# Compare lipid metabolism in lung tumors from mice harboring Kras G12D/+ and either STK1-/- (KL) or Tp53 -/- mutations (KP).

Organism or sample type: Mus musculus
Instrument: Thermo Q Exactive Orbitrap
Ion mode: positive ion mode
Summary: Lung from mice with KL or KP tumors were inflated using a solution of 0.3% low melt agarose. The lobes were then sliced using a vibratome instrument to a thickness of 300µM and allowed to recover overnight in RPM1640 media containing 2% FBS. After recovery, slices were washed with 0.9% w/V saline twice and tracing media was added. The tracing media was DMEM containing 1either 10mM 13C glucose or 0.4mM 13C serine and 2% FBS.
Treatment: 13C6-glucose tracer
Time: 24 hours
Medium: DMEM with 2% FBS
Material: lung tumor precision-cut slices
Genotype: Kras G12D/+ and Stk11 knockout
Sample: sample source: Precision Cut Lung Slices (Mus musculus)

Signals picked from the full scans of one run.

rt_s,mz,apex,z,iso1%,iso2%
768,554.576,1.2e6,-,-,-
768,569.546,9.9e5,-,-,-
768,852.743,7.1e5,-,-,-
768,844.620,6.6e5,-,-,-
768,561.519,5.2e6,1,31,-
768,538.522,4.0e6,1,42,-
768,536.515,3.8e6,1,52,-
768,948.792,2.5e6,-,-,-
768,534.509,2.5e6,-,-,-
768,544.542,1.7e6,1,55,-
768,571.553,1.7e6,-,-,-
768,585.599,1.5e6,-,-,-
768,575.566,1.2e6,-,-,-
768,531.499,9.8e5,-,-,-
768,626.513,9.6e5,-,-,-
768,530.495,8.8e5,-,-,-
768,570.549,8.6e5,-,-,-
768,885.774,6.9e5,-,-,-
769,581.599,6.3e6,1,42,20
769,599.610,5.7e6,1,41,10
769,732.590,4.5e6,-,-,-
769,845.655,4.1e6,1,41,22
769,925.725,4.1e6,1,70,20
769,540.529,3.6e6,1,24,-
769,548.556,2.9e6,1,44,-
769,851.709,2.4e6,1,64,-
769,552.569,2.3e6,-,-,-
769,641.513,2.3e6,-,-,-
769,644.524,2.1e6,1,40,-
769,821.589,1.9e6,-,-,-
769,532.502,1.8e6,-,-,-
769,535.512,1.6e6,-,-,-
769,642.517,1.5e6,-,-,-
769,533.505,1.3e6,-,-,-
769,852.679,1.1e6,-,-,-
769,962.791,9.1e5,-,-,-
769,581.586,8.8e5,-,-,-
769,576.507,7.7e5,-,-,-
769,894.835,7.6e5,-,-,-
769,563.464,7.6e5,-,-,-
769,906.791,3.6e6,1,67,27
769,910.822,3.2e6,1,66,-
769,941.698,2.2e6,-,-,-
769,853.681,1.9e6,1,63,85
769,542.536,1.6e6,1,40,-
769,851.676,1.1e6,-,-,-
769,807.635,1.1e6,-,-,-
769,810.745,9.7e5,-,-,-
769,541.483,9.5e5,-,-,-
769,895.758,9.3e5,-,-,-
769,850.671,8.4e5,-,-,-
769,1602.228,7.7e5,1,78,-
769,851.634,7.3e5,-,-,-
770,637.550,5.9e6,1,42,-
770,1540.165,1.8e6,1,114,98
770,846.637,1.6e6,-,-,-
770,857.695,1.2e6,-,-,-
770,1598.209,7.4e5,-,-,-
770,1584.234,1.8e6,1,117,58
771,757.584,6.6e6,1,49,-
771,807.680,3.4e6,-,-,-
771,617.513,3.0e6,1,44,-
771,711.566,2.3e6,1,36,-
771,1550.210,2.0e6,1,100,71
771,809.686,1.6e6,-,-,-
771,602.513,1.3e6,-,-,-
771,620.523,1.3e6,1,49,-
771,817.713,7.6e5,-,-,-
771,805.673,4.2e6,-,-,-
771,804.670,3.5e6,-,-,-
771,803.666,3.5e6,-,-,-
771,813.619,3.5e6,-,-,-
771,802.662,2.6e6,-,-,-
771,801.659,2.6e6,-,-,-
771,850.630,1.4e6,-,-,-
771,1498.121,1.3e6,1,100,-
771,826.572,8.1e5,-,-,-
771,1600.222,7.8e5,1,125,-
771,1522.178,7.0e5,1,92,-
772,605.550,2.9e6,1,47,-
772,708.556,2.8e6,-,-,-
772,1581.241,2.4e6,1,58,34
772,799.652,1.6e6,-,-,-
772,1492.130,1.5e6,1,99,57
772,775.631,1.5e6,-,-,-
772,761.619,1.3e6,-,-,-
772,798.649,1.2e6,-,-,-
772,592.566,1.1e6,1,40,-
772,1524.134,1.0e6,1,90,-
772,515.413,6.9e5,-,-,-
772,730.575,3.4e6,1,54,-
772,1534.178,2.7e6,1,110,66
772,800.656,2.2e6,-,-,-
772,808.683,1.4e6,-,-,-
772,1566.182,1.2e6,1,104,74
772,846.600,9.4e5,-,-,-
772,1562.236,9.3e5,-,-,-
772,847.603,9.2e5,-,-,-
772,819.720,6.7e5,-,-,-
773,750.582,4.0e6,1,58,-
773,1627.244,3.3e6,-,-,-
773,806.676,2.4e6,-,-,-
773,1573.261,1.3e6,1,129,-
773,1542.145,1.1e6,1,104,-
773,831.735,8.0e5,-,-,-
773,1550.149,7.3e5,-,-,-
773,769.622,6.6e6,-,-,-
773,1580.239,4.1e6,-,-,-
773,1557.231,2.4e6,1,93,-
773,758.607,1.4e6,1,77,-
773,1589.237,1.0e6,-,-,-
773,765.632,8.6e5,-,-,-
774,818.566,1.8e6,1,53,-
774,808.666,1.5e6,-,-,-
775,1626.241,3.0e6,-,-,-
775,1628.247,2.5e6,1,96,73
775,1584.187,2.0e6,1,128,41
775,823.708,1.6e6,1,74,-
775,1610.253,1.3e6,1,90,-
775,817.688,4.7e6,1,45,29
775,716.558,2.3e6,1,38,-
775,1607.243,2.2e6,1,119,67
775,709.560,1.4e6,-,-,-
775,574.555,1.0e6,-,-,-
775,1590.238,9.7e5,1,68,-
775,1593.166,8.4e5,-,-,-
776,1649.293,2.5e6,1,123,60
776,860.613,2.2e6,-,-,-
776,829.728,1.8e6,1,51,-
776,1564.223,1.2e6,1,91,93
776,655.566,1.2e6,-,-,-
776,656.569,8.4e5,-,-,-
776,596.565,7.1e5,-,-,-
776,761.653,7.1e6,-,-,-
776,1622.330,6.3e6,1,104,62
776,825.714,2.4e6,1,52,91
776,946.719,2.1e6,1,59,-
776,599.575,1.4e6,-,-,-
776,821.700,1.3e6,1,82,-
777,783.601,2.4e6,-,-,-
777,813.609,2.0e6,-,-,-
777,1653.307,1.1e6,-,-,-
777,808.622,7.7e5,1,75,-
777,595.562,6.5e5,-,-,-
777,870.622,6.5e5,-,-,-
777,568.566,4.9e6,1,49,13
777,567.498,3.1e6,1,56,-
777,767.577,2.5e6,-,-,-
777,564.538,1.9e6,1,40,-
777,562.531,1.8e6,-,-,-
777,861.617,1.2e6,-,-,-
777,597.568,1.2e6,-,-,-
777,849.623,1.2e6,-,-,-
777,560.524,1.0e6,-,-,-
777,598.572,7.8e5,-,-,-
777,1563.218,7.6e5,-,-,-
777,601.582,7.5e5,-,-,-
777,561.528,6.6e5,-,-,-
778,762.656,3.5e6,1,41,-
778,566.544,1.5e6,-,-,-
778,570.508,1.1e6,-,-,-
778,568.551,7.3e5,-,-,-
778,589.480,2.3e6,1,50,-
778,805.594,2.1e6,-,-,-
778,760.619,1.5e6,-,-,-
778,938.663,1.2e6,1,63,-
778,563.534,1.1e6,-,-,-
778,847.641,8.8e5,-,-,-
778,784.604,6.8e5,-,-,-
779,1339.882,2.5e6,1,80,49
779,821.588,9.2e5,-,-,-
779,592.490,8.2e5,-,-,-
779,862.632,4.4e6,1,46,-
779,790.576,1.3e6,1,61,-
779,954.723,7.3e5,-,-,-
779,627.534,6.6e5,-,-,-
780,882.754,6.1e6,1,75,27
780,618.582,2.5e6,1,61,-
780,770.559,9.2e5,-,-,-
780,1007.883,6.6e5,-,-,-
780,626.513,2.8e6,1,48,-
780,675.597,1.9e6,1,41,44
780,826.632,1.5e6,1,64,-
780,621.485,1.0e6,-,-,-
781,644.524,6.3e6,1,49,8
781,623.503,5.2e6,1,51,13
781,663.495,4.7e6,1,45,14
781,666.505,3.3e6,1,40,-
781,600.571,2.0e6,1,38,-
781,775.594,1.5e6,-,-,-
781,669.577,1.3e6,1,61,-
781,975.821,1.2e6,-,-,-
781,667.570,9.4e5,1,67,-
781,772.585,7.0e6,1,50,-
781,773.653,6.6e6,1,52,-
781,671.584,2.1e6,1,49,92
781,718.597,9.8e5,-,-,-
781,721.608,9.3e5,1,45,-
781,810.655,8.3e5,-,-,-
781,918.677,7.9e5,1,89,-
781,679.469,6.7e5,-,-,-
782,952.823,1.8e6,1,37,-
782,872.615,1.3e6,1,56,-
782,858.754,1.1e6,1,59,-
782,872.652,8.8e5,-,-,-
782,909.773,7.0e5,-,-,-
782,853.715,1.3e6,-,-,-
783,914.663,3.2e6,1,58,23
783,888.647,2.8e6,1,65,-
783,791.562,1.5e6,-,-,-
783,813.619,1.3e6,-,-,-
783,917.674,9.9e5,-,-,-
783,876.764,8.8e5,-,-,-
783,772.696,6.6e5,-,-,-
783,695.653,6.5e6,-,-,-
783,846.601,2.0e6,1,48,-
783,850.766,1.1e6,-,-,-
783,810.637,1.0e6,-,-,-
783,841.578,8.4e5,-,-,-
783,775.659,8.2e5,-,-,-
783,1573.429,6.5e5,1,134,-
784,1020.801,2.3e6,-,-,-
784,821.653,2.1e6,1,39,-
784,912.837,1.6e6,-,-,-
784,792.590,1.4e6,-,-,-
784,756.552,1.0e6,-,-,-
785,848.652,5.0e6,1,62,21
785,776.616,2.9e6,1,44,-
785,820.651,2.1e6,-,-,-
785,913.805,2.1e6,-,-,-
785,867.683,1.8e6,-,-,-
785,932.864,1.5e6,-,-,-
785,770.650,1.1e6,1,72,-
785,888.776,9.0e5,-,-,-
785,840.693,7.8e5,-,-,-
786,696.656,1.9e6,-,-,-
786,531.462,1.0e6,-,-,-
786,645.577,9.4e5,-,-,-
786,643.570,6.9e5,-,-,-
786,757.594,6.9e5,-,-,-
786,1021.805,1.7e6,-,-,-
786,647.584,9.8e5,-,-,-
786,651.597,9.8e5,-,-,-
787,851.709,6.3e6,1,62,-
787,602.513,5.9e6,1,44,-
787,929.835,4.1e6,-,-,-
787,804.590,3.3e6,-,-,-
787,975.740,2.8e6,-,-,-
787,704.559,2.3e6,1,48,-
787,873.765,1.9e6,-,-,-
787,820.738,1.5e6,-,-,-
787,876.712,1.4e6,-,-,-
787,649.590,1.4e6,1,45,-
787,641.606,1.3e6,-,-,-
787,655.469,1.1e6,-,-,-
787,893.672,1.1e6,1,45,65
787,1012.926,8.4e5,-,-,-
787,646.580,7.4e5,-,-,-
787,914.809,7.3e5,-,-,-
787,977.748,6.9e5,-,-,-
787,758.646,6.4e5,-,-,-
787,798.637,5.7e6,1,43,-
787,808.739,5.1e6,1,64,-
787,642.505,3.7e6,1,43,-
787,941.699,3.4e6,-,-,-
787,868.687,1.2e6,-,-,-
787,694.598,1.1e6,-,-,-
787,592.530,1.0e6,-,-,-
787,991.714,9.2e5,-,-,-
787,648.587,7.2e5,-,-,-
788,867.657,4.0e6,1,48,33
788,798.602,2.5e6,-,-,-
788,572.525,1.2e6,-,-,-
788,913.841,1.1e6,-,-,-
788,859.667,8.1e5,-,-,-
788,537.488,3.1e6,1,35,-
788,667.529,2.5e6,1,40,-
788,1022.809,7.8e5,-,-,-
789,621.577,1.9e6,1,57,-
789,950.781,1.7e6,-,-,-
789,689.511,1.6e6,1,49,-
789,590.553,1.5e6,1,49,-
789,692.522,1.0e6,-,-,-
789,540.497,9.9e5,-,-,-
789,619.570,9.3e5,-,-,-
789,830.684,8.4e5,-,-,-
789,648.610,7.0e5,-,-,-
789,593.564,6.6e5,-,-,-
789,593.514,5.2e6,1,42,12
789,666.579,3.4e6,1,41,20
789,625.591,3.2e6,-,-,-
789,640.602,2.9e6,-,-,-
789,623.584,2.7e6,1,59,-
789,596.524,2.7e6,1,44,-
789,875.710,2.3e6,-,-,-
789,697.608,1.5e6,1,38,-
789,642.545,1.4e6,1,49,-
789,739.588,1.3e6,-,-,-
789,629.605,1.3e6,-,-,-
789,588.547,1.2e6,-,-,-
789,933.866,1.2e6,-,-,-
789,702.562,1.2e6,-,-,-
789,649.519,1.2e6,-,-,-
789,670.539,1.0e6,1,56,-
789,589.551,9.9e5,-,-,-
789,886.629,9.2e5,1,57,-
789,689.644,9.2e5,-,-,-
790,618.505,4.1e6,1,49,-
790,866.654,3.8e6,-,-,-
790,912.802,2.8e6,-,-,-
790,836.543,1.7e6,-,-,-
790,594.567,8.9e5,-,-,-
790,617.563,8.3e5,-,-,-
790,620.573,7.2e5,-,-,-
790,976.745,1.8e6,-,-,-
790,592.560,1.5e6,-,-,-
790,631.470,1.2e6,-,-,-
790,821.742,1.0e6,-,-,-
790,1008.895,9.9e5,-,-,-
791,942.702,2.6e6,1,34,-
791,804.638,1.0e6,-,-,-
791,963.795,9.5e5,-,-,-
791,645.558,9.3e5,-,-,-
791,934.786,7.0e5,-,-,-
791,699.605,6.9e5,-,-,-
791,1122.773,2.1e6,1,75,34
791,805.643,1.1e6,-,-,-
791,788.543,8.8e5,-,-,-
792,825.724,1.7e6,-,-,-
792,829.737,1.3e6,1,64,-
792,802.632,5.6e6,1,48,-
792,836.669,3.2e6,-,-,-
792,872.616,2.0e6,1,51,21
792,844.662,1.6e6,1,84,-
792,847.669,6.5e5,-,-,-
793,930.840,1.7e6,-,-,-
793,980.863,1.2e6,-,-,-
793,823.716,1.2e6,1,63,-
793,587.547,7.7e5,-,-,-
793,624.506,7.1e5,-,-,-
793,914.664,3.8e6,1,52,23
793,827.731,1.8e6,-,-,-
793,1000.833,1.7e6,-,-,-
793,831.744,1.4e6,-,-,-
793,666.515,1.2e6,-,-,-
793,675.606,6.9e5,-,-,-
793,1593.269,6.6e5,1,91,-
794,783.602,3.5e6,1,41,37
794,620.597,1.9e6,-,-,-
794,751.630,1.7e6,1,36,-
794,668.521,1.5e6,1,47,-
794,960.735,8.3e5,-,-,-
794,802.572,2.6e6,1,51,-
795,646.539,4.4e6,1,43,-
795,625.519,4.0e6,1,41,-
795,977.836,2.4e6,-,-,-
795,951.784,1.0e6,-,-,-
795,981.866,8.9e5,-,-,-
795,865.842,6.9e5,-,-,-
795,618.546,2.8e6,1,39,-
795,665.511,2.6e6,-,-,-
795,713.582,2.1e6,1,68,30
795,628.528,1.9e6,1,42,-
795,962.791,1.5e6,-,-,-
795,626.572,1.3e6,1,41,-
795,763.594,1.1e6,1,51,-
795,813.547,1.0e6,-,-,-
795,621.601,8.5e5,-,-,-
795,808.613,7.0e5,-,-,-
795,992.719,6.8e5,-,-,-
796,849.620,4.3e6,-,-,-
796,698.255,3.9e6,1,58,42
796,664.623,3.3e6,1,45,-
796,924.788,3.2e6,-,-,-
796,666.545,1.2e6,-,-,-
796,860.805,8.4e5,1,65,-
796,885.774,8.0e5,-,-,-
796,1136.803,6.7e5,-,-,-
796,784.666,5.9e6,1,54,21
796,710.572,3.1e6,1,50,28
796,775.667,1.3e6,1,56,-
796,1001.835,1.2e6,-,-,-
796,1098.773,1.1e6,1,73,-
796,954.848,9.7e5,-,-,-
796,667.549,9.2e5,-,-,-
796,608.527,7.6e5,-,-,-
796,951.740,7.6e5,1,58,-
796,601.550,7.2e5,-,-,-
797,976.833,3.1e6,-,-,-
797,563.503,2.3e6,-,-,-
797,796.739,1.2e6,-,-,-
797,566.513,9.9e5,-,-,-
797,830.672,6.9e5,-,-,-
797,872.637,6.8e5,-,-,-
798,850.622,1.5e6,-,-,-
798,902.758,9.7e5,-,-,-
798,604.529,5.9e6,1,41,9
798,616.530,4.4e6,1,39,-
798,732.591,3.8e6,1,48,14
798,893.673,3.1e6,1,63,39
